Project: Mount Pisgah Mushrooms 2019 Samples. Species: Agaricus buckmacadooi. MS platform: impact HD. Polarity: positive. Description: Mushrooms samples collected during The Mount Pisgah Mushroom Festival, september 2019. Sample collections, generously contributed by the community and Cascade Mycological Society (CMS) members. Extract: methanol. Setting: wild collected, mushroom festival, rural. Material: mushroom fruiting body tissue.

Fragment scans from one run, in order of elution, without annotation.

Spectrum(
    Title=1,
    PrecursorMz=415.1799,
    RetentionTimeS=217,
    data={86.0287: 7, 95.0556: 11, 104.0416: 7, 108.0166: 40, 109.0239: 21, 110.0326: 6, 121.0128: 10, 123.0186: 17, 123.0543: 5, 130.0606: 10, 135.0304: 12, 140.0830: 44, 146.0356: 9, 150.0554: 6, 151.0164: 30, 158.0950: 49, 174.0567: 6, 184.0525: 7, 187.0673: 10, 202.0558: 5, 214.0687: 37, 243.1348: 18, 244.1386: 10, 264.1334: 48, 265.1403: 22, 296.1151: 7, 396.1853: 16, 413.2377: 100}
)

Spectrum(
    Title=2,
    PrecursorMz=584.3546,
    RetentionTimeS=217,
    data={86.0661: 3, 104.0787: 25, 105.0817: 2, 124.9739: 2, 184.0533: 100, 185.0567: 6, 229.1272: 4, 258.0966: 3, 277.2029: 1, 309.0983: 1, 351.2424: 1, 412.2032: 8, 413.2082: 2, 466.2523: 7, 467.2569: 2, 516.3069: 4, 534.3166: 9, 535.3212: 2, 542.3940: 1, 548.3328: 2, 552.3257: 2, 566.3447: 4, 567.3499: 1, 584.3546: 13}
)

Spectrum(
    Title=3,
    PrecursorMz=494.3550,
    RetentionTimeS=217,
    data={79.0221: 3, 95.0308: 20, 103.0256: 27, 105.0411: 4, 107.0213: 15, 113.0438: 41, 121.0126: 3, 131.0240: 23, 149.0371: 4, 168.0549: 4, 182.0379: 12, 184.0530: 4, 188.0508: 3, 254.1606: 14, 279.1577: 12, 345.1016: 6, 346.1098: 17, 347.1117: 4, 351.2436: 6, 389.2728: 5, 391.2884: 100, 392.2921: 24, 393.2948: 4, 448.1591: 6, 450.3640: 75, 451.3673: 22, 452.3720: 3, 492.2417: 4}
)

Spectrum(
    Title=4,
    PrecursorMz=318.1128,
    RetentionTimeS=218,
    data={91.0242: 36, 146.0369: 6, 147.0310: 6, 160.0409: 15, 161.0488: 23, 173.0495: 9, 200.0708: 14, 201.0475: 21, 206.0497: 10, 213.0480: 7, 215.1009: 35, 216.1075: 8, 219.0602: 10, 226.0677: 7, 240.0613: 15, 242.1753: 6, 245.0772: 46, 246.0810: 8, 252.1601: 6, 261.1090: 100, 270.1713: 14, 273.1092: 7, 275.1256: 27, 287.0911: 13, 291.1004: 6, 303.1227: 20, 316.1802: 64, 318.1131: 54}
)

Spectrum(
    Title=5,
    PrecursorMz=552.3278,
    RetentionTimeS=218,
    data={86.0655: 3, 104.0785: 21, 124.9737: 3, 166.0413: 1, 184.0535: 100, 185.0564: 7, 186.0585: 1, 215.0647: 1, 258.0962: 3, 259.1919: 1, 333.2326: 1, 349.2277: 1, 351.2434: 2, 385.1063: 1, 498.2918: 1, 512.3162: 1, 516.3065: 9, 517.3104: 3, 532.2997: 2, 533.3018: 1, 534.3158: 13, 535.3203: 4, 536.3258: 1, 550.3125: 4, 552.3238: 4}
)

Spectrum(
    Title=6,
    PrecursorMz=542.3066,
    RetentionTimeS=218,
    data={109.0741: 6, 121.0137: 7, 155.0838: 10, 184.0542: 9, 215.0643: 73, 216.0672: 11, 220.1531: 21, 221.1523: 6, 229.1272: 51, 230.1316: 7, 238.1646: 15, 277.2027: 15, 283.1778: 8, 294.1953: 12, 318.1367: 10, 333.2335: 7, 336.1469: 10, 351.2440: 35, 352.1429: 10, 352.2469: 7, 374.1653: 28, 375.1697: 8, 392.1759: 100, 393.1801: 20, 437.2957: 15, 474.2573: 10, 496.3720: 16, 540.3248: 9}
)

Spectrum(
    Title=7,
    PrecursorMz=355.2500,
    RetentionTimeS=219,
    data={140.1192: 31, 158.0251: 13, 159.0269: 6, 160.0408: 8, 161.0489: 14, 172.0427: 5, 177.1074: 14, 194.1348: 8, 204.0345: 8, 206.0509: 7, 210.0732: 4, 212.1471: 7, 224.0784: 11, 225.0859: 6, 249.0875: 25, 250.0928: 10, 271.1071: 5, 276.2194: 27, 277.0691: 6, 277.2193: 5, 291.1017: 5, 294.2308: 74, 295.0956: 100, 295.2333: 13, 296.0983: 20, 309.1121: 21, 337.1077: 25, 338.1104: 6}
)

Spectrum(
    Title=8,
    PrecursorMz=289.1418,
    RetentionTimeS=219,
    data={91.0243: 12, 105.0417: 4, 107.0090: 7, 119.0225: 34, 133.0383: 10, 134.0351: 7, 135.0307: 5, 146.0364: 22, 147.0323: 31, 148.0390: 7, 161.0484: 27, 162.0539: 6, 173.0502: 67, 174.0481: 63, 175.0627: 8, 185.0509: 4, 186.0465: 4, 187.0667: 14, 201.0838: 4, 215.0642: 8, 243.1337: 19, 249.1086: 4, 271.1305: 100, 272.1329: 17, 272.1875: 7, 274.2038: 7, 287.1817: 22, 289.1418: 84}
)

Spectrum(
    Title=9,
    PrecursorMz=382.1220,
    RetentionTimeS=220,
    data={108.0165: 1, 121.0133: 5, 204.0629: 1, 205.0686: 1, 215.0748: 1, 216.0826: 1, 232.0667: 1, 233.0681: 4, 234.0660: 1, 235.0710: 6, 236.0737: 1, 244.0718: 3, 260.0680: 20, 261.0751: 25, 262.0833: 68, 263.0869: 12, 264.0895: 1, 293.0678: 4, 294.0699: 1, 354.1153: 9, 355.1186: 2, 364.2762: 1, 380.2722: 1, 382.1223: 100}
)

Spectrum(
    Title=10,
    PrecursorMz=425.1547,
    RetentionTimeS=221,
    data={103.0254: 8, 107.0208: 5, 107.0568: 4, 108.0172: 4, 109.0738: 8, 118.0386: 16, 143.0482: 4, 144.0573: 22, 146.0363: 100, 147.0400: 10, 149.1088: 4, 155.0837: 6, 157.0428: 10, 170.0393: 12, 184.0532: 6, 185.0405: 15, 188.0509: 74, 189.0538: 10, 198.0367: 5, 216.0480: 9, 229.1274: 12, 269.1613: 10, 277.2026: 5, 278.0896: 10, 323.2045: 7, 422.2393: 6, 423.2294: 7, 423.2764: 4}
)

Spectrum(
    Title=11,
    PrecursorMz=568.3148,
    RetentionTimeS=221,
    data={86.0657: 8, 104.0785: 26, 110.0431: 7, 124.9725: 3, 156.0543: 11, 184.0534: 100, 185.0568: 5, 227.1241: 7, 257.1151: 19, 258.1149: 5, 275.1259: 31, 276.1291: 4, 340.2127: 3, 377.2175: 2, 395.2267: 4, 413.2377: 12, 414.2400: 2, 468.2299: 2, 477.2790: 2, 522.3049: 4, 523.3041: 2, 530.2912: 2, 548.2944: 4, 550.3099: 7, 551.3140: 2, 566.2448: 2, 566.3066: 7, 568.3151: 52}
)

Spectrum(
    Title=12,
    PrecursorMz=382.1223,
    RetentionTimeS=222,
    data={107.0207: 1, 111.0159: 1, 121.0132: 7, 188.0504: 1, 198.0728: 2, 199.0804: 14, 200.0839: 2, 204.0623: 2, 205.0696: 1, 232.0661: 1, 233.0679: 6, 234.0663: 2, 235.0708: 9, 236.0762: 2, 244.0712: 5, 245.0743: 1, 260.0682: 30, 261.0753: 30, 262.0836: 87, 263.0871: 15, 264.0903: 2, 288.1834: 2, 293.0670: 5, 354.1151: 10, 355.1187: 3, 364.2762: 2, 380.2724: 1, 382.1225: 100}
)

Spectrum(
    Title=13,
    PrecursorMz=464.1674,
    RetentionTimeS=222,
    data={108.0173: 2, 110.0440: 2, 117.0426: 1, 118.0386: 13, 135.0432: 1, 136.0387: 1, 137.0213: 4, 138.0776: 3, 142.0406: 2, 143.0484: 3, 144.0568: 24, 145.0594: 3, 146.0366: 100, 147.0406: 11, 156.0546: 2, 160.0539: 3, 168.0545: 2, 170.0390: 9, 184.0533: 1, 188.0510: 94, 189.0544: 12, 206.1471: 7, 277.0950: 2, 278.0792: 3, 302.1271: 1, 462.1695: 1, 462.2323: 1, 462.2893: 2}
)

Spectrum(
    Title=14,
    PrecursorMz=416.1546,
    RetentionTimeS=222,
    data={79.0224: 11, 103.0258: 100, 104.0299: 11, 105.0413: 8, 107.0210: 56, 108.0178: 13, 119.0589: 11, 121.0135: 11, 122.0335: 11, 130.0396: 14, 131.0238: 62, 132.0296: 10, 147.0565: 27, 149.0367: 10, 151.0150: 9, 158.0949: 9, 175.0658: 26, 186.1290: 16, 214.0724: 9, 264.1355: 10, 267.0865: 11, 268.0941: 57, 269.0959: 10, 296.1149: 15, 370.1464: 8, 413.2376: 11, 414.2538: 10, 416.1542: 12}
)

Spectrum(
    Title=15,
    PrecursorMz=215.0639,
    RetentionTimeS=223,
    data={65.0044: 36, 79.0217: 5, 91.0260: 6, 93.0042: 29, 105.0415: 11, 107.0218: 10, 108.0166: 20, 109.0244: 9, 111.0163: 35, 115.0277: 9, 121.0134: 100, 122.0352: 6, 123.0429: 9, 130.0462: 4, 133.0406: 14, 133.0616: 4, 143.0465: 4, 144.0562: 7, 145.0437: 4, 152.0404: 4, 158.0753: 5, 159.0353: 5, 168.0591: 6, 171.0369: 6, 173.0591: 5, 183.0486: 6, 185.0507: 5, 215.0636: 17}
)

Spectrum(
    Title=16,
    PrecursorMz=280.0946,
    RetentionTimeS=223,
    data={91.0245: 13, 105.0055: 34, 119.0586: 16, 120.0543: 14, 122.0330: 55, 133.0154: 51, 133.0390: 16, 135.0194: 17, 157.0436: 17, 164.0488: 30, 168.0358: 26, 186.0485: 24, 202.0432: 32, 215.0684: 100, 216.0718: 22, 218.0549: 14, 220.0559: 68, 223.0698: 24, 231.1226: 29, 232.1529: 22, 233.0796: 44, 242.0557: 14, 243.0653: 33, 244.0682: 14, 260.1501: 35, 261.0759: 39, 267.0866: 14, 280.0945: 41}
)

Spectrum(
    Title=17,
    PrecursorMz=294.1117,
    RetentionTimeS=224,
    data={91.0241: 24, 92.0273: 2, 93.0395: 2, 95.0203: 2, 105.0416: 2, 107.0201: 2, 107.0581: 2, 108.0166: 7, 119.0597: 1, 131.0242: 6, 133.0288: 3, 135.0297: 5, 146.0467: 2, 147.0321: 8, 159.0323: 2, 174.0453: 23, 175.0466: 2, 210.0738: 8, 211.0763: 2, 216.0599: 2, 225.0856: 5, 246.2071: 2, 250.0953: 2, 252.0987: 48, 253.1012: 7, 274.2039: 5, 292.2146: 5, 294.1118: 100}
)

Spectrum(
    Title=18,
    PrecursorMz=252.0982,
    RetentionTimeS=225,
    data={81.0017: 5, 91.0241: 5, 92.0197: 4, 106.0370: 28, 107.0210: 10, 108.0166: 55, 109.0231: 5, 111.0169: 4, 116.0226: 5, 117.0303: 4, 118.0385: 10, 119.0337: 4, 120.0180: 64, 121.0143: 15, 122.0330: 4, 131.0354: 5, 132.0428: 4, 133.0511: 57, 134.0351: 6, 134.0534: 7, 135.0310: 6, 147.0321: 5, 175.0296: 4, 199.0679: 8, 225.0854: 4, 227.0653: 25, 235.0702: 7, 252.0985: 100}
)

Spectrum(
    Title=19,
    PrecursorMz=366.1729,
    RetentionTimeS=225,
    data={70.0320: 2, 77.0057: 2, 79.0222: 11, 93.0402: 3, 95.0197: 2, 103.0257: 100, 104.0290: 10, 105.0160: 1, 105.0412: 4, 107.0211: 50, 108.0205: 7, 121.0384: 5, 131.0238: 56, 132.0271: 7, 149.0367: 7, 162.0450: 1, 184.0522: 1, 209.0651: 2, 218.1118: 50, 219.1155: 7, 278.0797: 2, 307.0963: 2, 320.1656: 4, 321.1645: 2, 347.2600: 3, 364.2011: 2, 364.2759: 23, 366.1733: 7}
)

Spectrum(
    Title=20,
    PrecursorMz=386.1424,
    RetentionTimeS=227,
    data={79.0227: 6, 103.0256: 48, 104.0292: 4, 107.0211: 23, 108.0185: 4, 131.0240: 27, 132.0276: 3, 149.0366: 4, 157.0445: 2, 171.0471: 4, 172.0544: 4, 184.0527: 2, 200.0522: 2, 211.0697: 2, 212.0891: 3, 238.0813: 15, 239.0823: 2, 255.1472: 2, 262.0773: 3, 263.0799: 3, 277.0838: 3, 326.1658: 5, 340.1343: 3, 366.2354: 16, 367.2387: 5, 384.1275: 7, 384.2459: 100, 386.1405: 3}
)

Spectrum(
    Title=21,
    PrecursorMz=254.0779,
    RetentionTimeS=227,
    data={81.0016: 11, 91.0234: 3, 105.0063: 5, 106.0370: 10, 107.0209: 7, 108.0165: 100, 109.0211: 8, 118.0385: 7, 120.0178: 67, 121.0157: 9, 122.0333: 5, 133.0506: 21, 134.0337: 4, 135.0295: 3, 136.9983: 14, 144.0207: 4, 147.0311: 3, 181.0546: 7, 182.0407: 3, 183.0471: 4, 198.0598: 5, 199.0676: 16, 209.0529: 6, 227.0649: 30, 228.0689: 4, 237.0498: 4, 252.0989: 38, 254.0777: 49}
)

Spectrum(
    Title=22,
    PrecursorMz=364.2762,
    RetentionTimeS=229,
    data={70.0322: 9, 106.0368: 2, 107.0210: 1, 116.0229: 5, 120.0185: 1, 133.0501: 4, 134.0352: 4, 135.0305: 9, 139.0870: 7, 144.0212: 3, 145.0172: 2, 154.1007: 2, 172.1117: 3, 178.1399: 2, 180.1547: 6, 210.1309: 6, 235.0715: 1, 250.0836: 2, 252.0989: 38, 253.1022: 2, 260.0690: 2, 278.0797: 100, 279.0831: 8, 319.0942: 1, 322.2632: 3, 333.1146: 3, 362.2605: 2, 364.2764: 73}
)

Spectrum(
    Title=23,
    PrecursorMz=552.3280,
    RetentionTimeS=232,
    data={86.0655: 3, 104.0787: 20, 124.9740: 4, 184.0535: 100, 185.0567: 6, 258.0958: 3, 412.2037: 2, 452.2359: 2, 516.3062: 2, 534.3168: 8, 535.3201: 2, 552.3278: 13}
)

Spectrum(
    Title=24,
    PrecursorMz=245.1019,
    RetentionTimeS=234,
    data={91.0252: 5, 93.0385: 4, 107.0218: 6, 108.0153: 3, 121.0032: 3, 121.0408: 5, 121.0783: 3, 122.0351: 3, 123.0402: 4, 134.0342: 4, 143.0138: 5, 146.0348: 6, 147.0604: 3, 148.0396: 4, 160.0571: 4, 161.0466: 5, 163.0182: 13, 170.0749: 3, 200.0754: 5, 201.0838: 4, 202.0442: 52, 203.0501: 18, 203.0958: 3, 204.0482: 5, 205.1156: 7, 231.1193: 3, 243.1335: 13, 245.1026: 100}
)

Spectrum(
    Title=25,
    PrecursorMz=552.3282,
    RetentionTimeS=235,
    data={86.0658: 3, 104.0787: 25, 105.0821: 1, 124.9740: 4, 184.0536: 100, 185.0570: 6, 258.0963: 3, 412.2035: 2, 452.2369: 3, 516.3062: 2, 532.3008: 1, 534.3170: 12, 535.3209: 3, 552.3286: 11}
)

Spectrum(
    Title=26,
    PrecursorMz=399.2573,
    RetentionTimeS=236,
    data={120.0180: 1, 172.0553: 1, 186.0702: 1, 199.0690: 1, 200.0760: 2, 213.0846: 1, 225.0858: 1, 248.1131: 1, 255.1354: 3, 256.1387: 1, 269.1522: 1, 291.0767: 1, 292.0832: 1, 300.1478: 1, 370.2300: 2, 371.2337: 1, 381.2473: 1, 397.2420: 12, 399.2578: 100}
)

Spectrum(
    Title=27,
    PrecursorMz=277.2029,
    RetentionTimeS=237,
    data={79.0221: 7, 81.0383: 6, 91.0240: 9, 93.0403: 14, 95.0558: 10, 105.0415: 10, 107.0209: 4, 107.0577: 9, 119.0590: 8, 121.0747: 8, 131.0598: 5, 133.0759: 8, 135.0924: 11, 147.0935: 5, 165.0492: 4, 187.0671: 16, 188.0727: 4, 215.1009: 27, 216.1046: 6, 229.1171: 18, 230.1213: 4, 233.0767: 18, 247.1291: 33, 248.1316: 6, 260.1018: 10, 275.0936: 10, 275.1253: 100, 277.2045: 6}
)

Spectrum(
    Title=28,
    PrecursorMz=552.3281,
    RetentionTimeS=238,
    data={86.0658: 5, 104.0785: 33, 105.0817: 2, 124.9739: 5, 184.0535: 100, 185.0566: 5, 258.0963: 3, 412.2036: 1, 516.3050: 3, 532.3014: 3, 534.3167: 26, 535.3206: 7, 536.3243: 2, 550.3127: 3, 552.3281: 6}
)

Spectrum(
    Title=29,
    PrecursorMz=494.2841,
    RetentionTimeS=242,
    data={81.0387: 7, 93.0399: 7, 95.0557: 11, 98.9552: 10, 107.0574: 8, 109.0733: 7, 121.0748: 10, 133.0760: 7, 135.0922: 11, 147.0933: 8, 149.1095: 10, 154.9882: 12, 161.1104: 8, 173.0000: 16, 173.1119: 7, 216.0458: 8, 243.1957: 11, 254.1608: 6, 261.2072: 44, 262.2109: 9, 304.2520: 22, 317.2369: 8, 335.2483: 100, 336.2516: 23, 351.2442: 6, 353.2598: 29, 354.2627: 7, 491.2843: 8}
)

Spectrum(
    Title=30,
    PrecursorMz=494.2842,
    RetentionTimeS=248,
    data={81.0384: 5, 93.0403: 6, 95.0561: 7, 107.0575: 5, 109.0734: 5, 119.0592: 4, 121.0746: 7, 133.0768: 5, 135.0922: 7, 145.0774: 5, 147.0936: 5, 149.1090: 7, 159.0947: 4, 161.1102: 6, 163.1269: 5, 172.9998: 5, 173.1113: 4, 175.1275: 4, 187.1292: 4, 216.0459: 6, 243.1957: 9, 261.2072: 14, 304.2521: 20, 305.2555: 4, 317.2368: 7, 335.2484: 100, 336.2516: 22, 351.2438: 8}
)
